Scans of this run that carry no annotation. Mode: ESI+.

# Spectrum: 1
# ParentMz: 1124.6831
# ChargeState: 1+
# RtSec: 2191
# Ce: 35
M/Z,abundance
995.577,7
1065.825,77
1066.663,100
1096.615,6
1105.733,16
1106.637,29

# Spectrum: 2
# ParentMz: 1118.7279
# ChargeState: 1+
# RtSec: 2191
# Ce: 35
M/Z,abundance
631.160,48
634.401,21
759.973,18
795.534,44
830.163,99
844.817,15
927.333,100
962.720,18
1008.936,41
1073.975,42

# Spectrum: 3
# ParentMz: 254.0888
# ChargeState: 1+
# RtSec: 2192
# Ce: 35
M/Z,abundance
129.053,11
142.145,5
151.027,63
152.067,100
181.056,5
226.196,10
237.273,5
239.098,27
240.040,9

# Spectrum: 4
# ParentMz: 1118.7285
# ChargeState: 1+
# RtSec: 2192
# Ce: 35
M/Z,abundance
347.013,8
453.469,51
666.361,100
794.483,10
877.546,20
1009.000,18
1090.275,70
1100.808,45

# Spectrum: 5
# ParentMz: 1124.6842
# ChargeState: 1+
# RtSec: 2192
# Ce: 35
M/Z,abundance
995.631,9
1065.811,57
1066.680,100
1105.754,11
1106.689,26

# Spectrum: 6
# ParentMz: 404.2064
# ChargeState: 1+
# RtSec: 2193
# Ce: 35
M/Z,abundance
195.045,26
199.085,11
223.089,6
228.993,10
270.199,5
295.073,4
321.028,18
331.295,13
332.319,29
334.977,22
348.049,12
354.236,8
354.853,47
372.124,11
376.016,7
378.304,22
386.855,100
396.355,11
402.221,12

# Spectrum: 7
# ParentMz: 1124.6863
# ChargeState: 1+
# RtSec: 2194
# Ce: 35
M/Z,abundance
994.526,6
995.603,6
1065.606,60
1066.607,100
1105.662,13
1106.656,26

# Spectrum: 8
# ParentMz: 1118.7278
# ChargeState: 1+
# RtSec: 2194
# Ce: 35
M/Z,abundance
550.412,10
682.707,73
779.345,23
829.401,100
874.878,40
956.648,13
1090.579,83
1091.419,51

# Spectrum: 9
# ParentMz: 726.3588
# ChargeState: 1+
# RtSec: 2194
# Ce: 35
M/Z,abundance
331.376,6
371.282,12
412.392,7
414.301,13
445.039,12
469.254,7
470.090,7
522.173,6
594.043,6
595.838,7
596.507,41
609.418,15
613.210,32
614.311,6
624.972,12
626.958,24
627.610,100
628.850,15
636.416,8
685.212,8
707.278,7
708.210,12

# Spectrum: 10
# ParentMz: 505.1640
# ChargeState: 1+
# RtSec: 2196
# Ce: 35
M/Z,abundance
169.015,6
179.217,7
231.238,4
236.203,7
249.289,9
253.216,100
281.160,8
311.298,4
326.278,7
335.359,9
340.051,7
393.312,7
405.264,10
411.376,5
470.315,17
481.054,5
486.183,4
487.241,26
488.123,9
490.158,8
491.189,6
495.562,4

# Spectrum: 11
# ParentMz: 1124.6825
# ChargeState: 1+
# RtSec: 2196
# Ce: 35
M/Z,abundance
994.604,6
995.578,6
1038.744,4
1065.661,76
1066.661,100
1105.661,16
1106.634,24

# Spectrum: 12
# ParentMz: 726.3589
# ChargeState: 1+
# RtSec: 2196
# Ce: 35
M/Z,abundance
329.311,19
333.279,39
371.286,59
427.141,19
445.323,38
470.221,26
519.459,22
560.414,66
579.136,36
594.458,25
596.312,82
608.809,53
613.325,72
613.979,40
618.338,17
620.342,38
627.382,100
628.481,30
634.284,23
653.069,90
702.693,35
708.285,68

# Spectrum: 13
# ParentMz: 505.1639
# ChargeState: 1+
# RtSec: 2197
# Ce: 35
M/Z,abundance
191.123,21
249.173,20
253.296,44
273.155,55
407.311,50
415.258,33
455.275,26
457.429,31
475.240,100
477.669,32
487.055,91
488.333,15
489.143,24

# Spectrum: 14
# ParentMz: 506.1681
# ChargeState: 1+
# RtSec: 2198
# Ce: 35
M/Z,abundance
184.085,6
192.842,4
253.188,100
254.196,79
275.183,9
408.216,6
418.361,19
419.930,7
430.425,8
437.916,4
457.180,7
460.172,11
465.430,8
475.117,9
479.298,5
486.165,6
487.392,17
488.064,15
488.819,7
496.758,22

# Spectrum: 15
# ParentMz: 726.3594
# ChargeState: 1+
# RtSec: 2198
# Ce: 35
M/Z,abundance
301.335,8
315.329,16
333.255,38
459.510,16
461.286,14
474.105,30
487.239,14
491.757,11
562.797,24
595.349,54
596.503,56
609.352,24
613.480,54
614.435,20
627.518,60
628.738,27
667.207,9
668.196,17
694.745,9
695.391,13
707.275,73
708.197,100

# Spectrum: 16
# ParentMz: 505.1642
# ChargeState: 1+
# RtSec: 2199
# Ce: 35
M/Z,abundance
149.072,18
163.161,11
175.181,18
179.123,24
253.230,68
295.325,47
344.204,35
351.146,48
357.303,9
393.405,9
398.830,14
407.091,34
409.460,13
415.406,10
486.433,100
487.174,15
500.852,15

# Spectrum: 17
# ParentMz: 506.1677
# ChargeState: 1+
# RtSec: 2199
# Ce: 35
M/Z,abundance
253.087,100
254.097,93

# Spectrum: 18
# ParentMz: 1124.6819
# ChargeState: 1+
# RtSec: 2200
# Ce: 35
M/Z,abundance
994.560,5
995.635,7
1065.637,72
1066.624,100
1105.702,16
1106.648,24

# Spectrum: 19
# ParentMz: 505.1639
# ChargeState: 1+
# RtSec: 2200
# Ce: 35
M/Z,abundance
144.991,9
198.184,13
208.182,42
238.888,17
253.020,19
294.260,28
333.225,26
340.069,36
364.346,13
401.056,14
416.806,11
427.181,11
445.087,100
474.300,34
487.021,55
495.833,24

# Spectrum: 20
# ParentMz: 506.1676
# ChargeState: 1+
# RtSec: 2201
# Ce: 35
M/Z,abundance
253.173,100
254.182,87

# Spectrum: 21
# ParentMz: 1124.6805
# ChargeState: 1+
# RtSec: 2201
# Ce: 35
M/Z,abundance
994.518,5
995.644,6
1065.667,70
1066.606,100
1105.624,16
1106.597,22

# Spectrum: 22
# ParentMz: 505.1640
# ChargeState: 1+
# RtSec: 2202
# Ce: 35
M/Z,abundance
156.940,6
193.202,22
253.212,100
283.070,12
312.201,11
332.151,11
337.101,12
343.180,10
357.096,7
371.060,9
395.358,26
421.258,10
431.123,10
434.183,13
459.141,26
461.319,20
469.318,25
473.249,9
486.283,45
487.121,50
490.265,16
496.471,42

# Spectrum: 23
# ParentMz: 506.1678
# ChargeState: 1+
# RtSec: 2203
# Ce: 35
M/Z,abundance
253.162,100
254.139,91

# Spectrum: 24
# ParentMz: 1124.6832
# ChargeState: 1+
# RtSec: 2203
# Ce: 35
M/Z,abundance
994.644,6
995.702,6
1065.610,78
1066.661,100
1105.654,16
1106.608,25

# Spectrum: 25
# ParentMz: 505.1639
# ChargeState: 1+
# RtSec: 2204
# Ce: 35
M/Z,abundance
155.073,15
185.109,29
192.974,33
242.898,9
249.081,7
253.147,100
291.199,21
294.882,28
309.138,44
333.139,14
342.890,20
370.963,16
376.315,43
377.313,8
399.760,11
434.908,6
446.858,11
448.999,8
463.318,12
473.232,15
487.276,59
488.135,11

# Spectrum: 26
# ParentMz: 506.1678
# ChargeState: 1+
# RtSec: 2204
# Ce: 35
M/Z,abundance
175.180,15
205.109,19
227.003,14
253.165,80
254.174,100
290.159,19
298.268,10
341.009,17
353.226,22
396.213,22
406.390,7
415.119,8
435.254,8
437.852,20
445.475,19
447.503,16
468.869,14
478.730,10
481.318,33
486.223,23
488.223,89
490.942,42

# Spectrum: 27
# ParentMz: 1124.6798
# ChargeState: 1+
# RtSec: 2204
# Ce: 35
M/Z,abundance
994.550,8
995.584,7
1065.653,100
1066.619,86
1105.632,21
1106.613,22

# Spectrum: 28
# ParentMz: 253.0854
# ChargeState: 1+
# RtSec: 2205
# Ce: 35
M/Z,abundance
128.938,5
151.086,100
197.127,11
225.119,11
238.141,34
239.230,5

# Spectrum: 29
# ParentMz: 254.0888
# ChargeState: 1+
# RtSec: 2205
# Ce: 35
M/Z,abundance
130.139,9
151.107,100
152.147,81
153.192,6
198.148,10
239.039,28
239.947,5

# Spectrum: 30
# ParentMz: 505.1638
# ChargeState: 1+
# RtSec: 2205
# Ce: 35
M/Z,abundance
205.185,7
211.188,9
249.193,43
253.167,100
275.338,34
283.174,19
337.243,6
342.216,25
375.243,32
378.366,9
396.908,37
401.095,17
437.932,12
445.020,8
447.873,7
459.355,15
464.280,7
469.386,24
475.107,8
486.889,44
487.672,47
489.148,28

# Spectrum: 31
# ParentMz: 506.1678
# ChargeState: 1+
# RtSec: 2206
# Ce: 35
M/Z,abundance
196.201,6
253.171,63
254.256,100
313.356,4
353.316,8
357.174,6
394.327,8
406.332,9
407.315,11
420.187,5
421.298,8
435.232,7
477.180,4
486.476,4
488.030,6
489.386,8
490.035,8
496.888,4

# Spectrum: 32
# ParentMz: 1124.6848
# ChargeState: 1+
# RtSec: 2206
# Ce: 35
M/Z,abundance
994.558,5
995.577,7
1065.648,60
1066.621,100
1096.691,5
1105.663,14
1106.595,25

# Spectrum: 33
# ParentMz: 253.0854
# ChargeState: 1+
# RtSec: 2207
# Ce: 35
M/Z,abundance
129.040,10
151.091,100
179.022,7
197.199,6
238.124,13

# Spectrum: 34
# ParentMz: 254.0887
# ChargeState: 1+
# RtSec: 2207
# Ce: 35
M/Z,abundance
129.136,7
130.104,18
151.160,99
152.171,100
180.134,9
191.114,5
198.217,9
212.093,5
226.118,29
239.186,25
240.246,9

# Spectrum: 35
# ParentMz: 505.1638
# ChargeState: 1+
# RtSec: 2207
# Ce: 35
M/Z,abundance
173.140,10
195.050,7
249.139,19
253.233,74
295.185,8
297.008,16
305.368,15
308.975,14
316.214,10
335.890,15
356.235,15
364.197,18
379.080,16
388.253,6
413.365,19
416.389,11
437.806,10
449.018,26
478.161,18
487.379,100
488.979,19
492.406,40

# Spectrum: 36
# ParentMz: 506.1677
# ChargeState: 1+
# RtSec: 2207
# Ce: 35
M/Z,abundance
178.835,24
193.148,28
253.103,100
254.209,80
309.183,36
316.282,5
319.312,13
337.076,8
339.158,42
341.754,11
356.268,18
358.974,6
387.354,8
421.291,9
457.964,5
460.188,24
460.980,12
465.319,25
488.077,24

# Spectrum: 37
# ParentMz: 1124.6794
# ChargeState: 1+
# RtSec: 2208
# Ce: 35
M/Z,abundance
995.689,6
1065.581,29
1066.592,100
1105.803,7
1106.613,23

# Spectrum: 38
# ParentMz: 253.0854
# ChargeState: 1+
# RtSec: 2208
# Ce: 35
M/Z,abundance
129.049,5
151.066,100
152.067,6
167.027,5
185.217,10
197.129,4
238.073,9

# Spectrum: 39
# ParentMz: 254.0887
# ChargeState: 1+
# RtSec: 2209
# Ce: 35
M/Z,abundance
129.034,15
130.075,9
151.079,100
152.103,78
152.992,14
198.034,9
226.091,14
239.028,32
240.021,8
252.018,5

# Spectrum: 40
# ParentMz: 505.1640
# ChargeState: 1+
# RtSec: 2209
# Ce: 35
M/Z,abundance
164.192,35
193.124,89
239.023,10
246.222,16
253.157,100
319.656,16
325.338,11
329.203,19
331.197,21
337.070,59
357.400,16
359.795,17
407.071,11
433.120,60
433.924,24
443.339,21
445.386,38
469.560,52
476.440,32
486.651,93
487.383,78
488.887,96

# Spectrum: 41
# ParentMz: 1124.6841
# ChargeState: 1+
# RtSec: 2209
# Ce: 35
M/Z,abundance
994.546,6
995.576,7
1038.668,4
1065.701,96
1066.650,100
1105.641,20
1106.595,26

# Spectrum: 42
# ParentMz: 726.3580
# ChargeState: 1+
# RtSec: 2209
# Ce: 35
M/Z,abundance
229.275,11
333.156,7
335.274,10
370.781,8
543.411,11
545.372,9
548.483,7
596.445,73
607.327,16
609.403,57
613.386,31
614.953,9
627.743,100
645.720,10
675.362,9
681.390,7
686.204,8
690.457,9
705.176,18
707.762,63
708.611,20
709.462,8

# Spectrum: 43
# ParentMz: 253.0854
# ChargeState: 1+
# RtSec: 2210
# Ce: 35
M/Z,abundance
151.154,100
152.163,4
167.195,5

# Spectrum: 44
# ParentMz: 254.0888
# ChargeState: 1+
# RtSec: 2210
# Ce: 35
M/Z,abundance
130.139,5
151.095,80
152.116,100
153.099,6
170.168,5
182.183,6
198.141,5
226.220,21
237.178,12
238.004,7
239.134,23
240.265,10

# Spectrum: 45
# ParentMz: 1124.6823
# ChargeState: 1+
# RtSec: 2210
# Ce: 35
M/Z,abundance
994.528,5
995.612,7
1065.657,63
1066.617,100
1105.685,17
1106.737,21

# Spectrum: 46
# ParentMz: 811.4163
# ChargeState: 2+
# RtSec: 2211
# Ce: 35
M/Z,abundance
666.142,14
679.782,23
680.493,31
722.646,13
727.896,6
736.624,100
737.540,15
788.108,18
788.929,6
793.591,9
801.960,4
994.489,4
1065.485,4
1066.487,4
1164.557,12
1165.563,12
1221.591,6
1222.595,4

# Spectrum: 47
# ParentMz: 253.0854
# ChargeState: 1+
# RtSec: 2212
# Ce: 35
M/Z,abundance
129.089,7
151.151,100
152.121,9
225.183,7
238.080,19

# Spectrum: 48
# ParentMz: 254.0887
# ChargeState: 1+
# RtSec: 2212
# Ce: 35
M/Z,abundance
104.080,4
129.148,12
130.047,12
148.984,4
151.139,89
152.141,100
154.984,13
168.140,7
169.188,6
186.240,5
211.008,6
226.102,26
239.086,31
239.929,6

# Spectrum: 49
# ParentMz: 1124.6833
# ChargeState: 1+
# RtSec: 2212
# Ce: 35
M/Z,abundance
994.526,5
995.575,8
1038.624,4
1065.664,67
1066.611,100
1105.775,18
1106.698,22

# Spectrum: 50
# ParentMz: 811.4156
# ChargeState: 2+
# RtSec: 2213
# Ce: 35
M/Z,abundance
665.896,5
666.565,12
680.079,50
681.033,12
722.762,12
727.715,6
736.598,100
737.416,27
788.157,21
788.982,6
793.108,7
793.885,6
801.781,5
994.507,4
1065.408,5
1066.466,7
1164.542,18
1165.543,12
1166.561,5
1221.544,6
1222.619,6

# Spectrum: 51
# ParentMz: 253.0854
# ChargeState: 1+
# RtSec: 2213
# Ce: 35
M/Z,abundance
129.147,13
151.037,100
152.091,7
166.964,5
225.135,6
238.233,17

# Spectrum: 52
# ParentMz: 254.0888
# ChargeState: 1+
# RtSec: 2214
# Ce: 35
M/Z,abundance
124.142,7
130.140,7
151.072,80
152.067,100
171.151,6
190.230,5
198.161,21
219.251,17
226.076,27
239.143,8

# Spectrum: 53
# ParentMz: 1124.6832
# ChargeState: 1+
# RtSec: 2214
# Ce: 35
M/Z,abundance
995.702,7
1038.623,4
1065.654,46
1066.601,100
1105.725,10
1106.671,24

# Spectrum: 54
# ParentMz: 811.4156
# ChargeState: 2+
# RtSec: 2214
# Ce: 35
M/Z,abundance
666.207,13
679.810,28
680.518,32
722.652,13
727.723,5
736.604,100
737.468,22
787.871,11
788.559,11
793.138,5
802.174,4
1065.532,7
1066.446,5
1164.584,14
1165.563,10
1166.568,4
1221.488,6
1222.574,6

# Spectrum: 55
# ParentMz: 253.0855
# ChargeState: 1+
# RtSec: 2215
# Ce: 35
M/Z,abundance
129.167,11
151.141,100
185.184,5
197.225,12

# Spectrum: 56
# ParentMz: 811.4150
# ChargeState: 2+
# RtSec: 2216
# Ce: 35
M/Z,abundance
666.071,16
680.139,65
681.099,13
722.641,16
727.739,6
736.311,62
737.018,100
737.903,5
788.179,21
789.006,10
793.272,7
793.880,6
802.101,6
994.413,5
1065.472,8
1066.464,8
1164.568,22
1165.548,19
1166.509,6
1221.575,8
1222.653,8

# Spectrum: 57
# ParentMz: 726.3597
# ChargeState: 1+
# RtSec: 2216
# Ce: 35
M/Z,abundance
223.163,6
261.230,17
277.142,23
329.174,13
333.370,18
371.324,8
486.768,7
511.288,22
552.076,6
595.789,10
596.441,25
597.296,22
609.381,48
613.319,32
614.487,6
625.319,14
627.440,100
628.406,14
685.536,21
702.595,21
707.776,32
708.391,92

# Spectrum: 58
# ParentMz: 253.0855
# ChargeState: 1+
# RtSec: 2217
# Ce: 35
M/Z,abundance
129.095,8
151.165,100
152.077,6
197.172,12
225.129,8
238.198,16
239.204,5

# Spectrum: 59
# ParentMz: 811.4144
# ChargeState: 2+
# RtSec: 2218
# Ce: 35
M/Z,abundance
666.093,11
666.896,5
680.142,49
680.981,10
722.726,12
736.619,100
737.461,22
788.282,17
793.575,7
801.697,6
1065.504,7
1066.628,4
1164.441,13
1165.512,10
1166.563,4
1222.516,5

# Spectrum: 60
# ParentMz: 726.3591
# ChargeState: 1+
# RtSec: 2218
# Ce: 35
M/Z,abundance
367.138,7
467.249,11
551.923,8
595.421,19
596.396,99
599.450,10
606.639,19
609.114,31
609.843,16
613.483,98
614.567,25
618.584,15
627.446,51
628.277,27
640.530,22
667.523,7
685.016,11
689.084,21
707.333,53
708.333,100
709.180,10
716.872,10

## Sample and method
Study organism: Brassica oleracea var. capitata
Instrument: LTQ-FT (Thermo Fisher Scientific)
Run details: tissue: leaf; cultivar: Kinkei201gou; organism: Brassica oleracea var. capitata
Project: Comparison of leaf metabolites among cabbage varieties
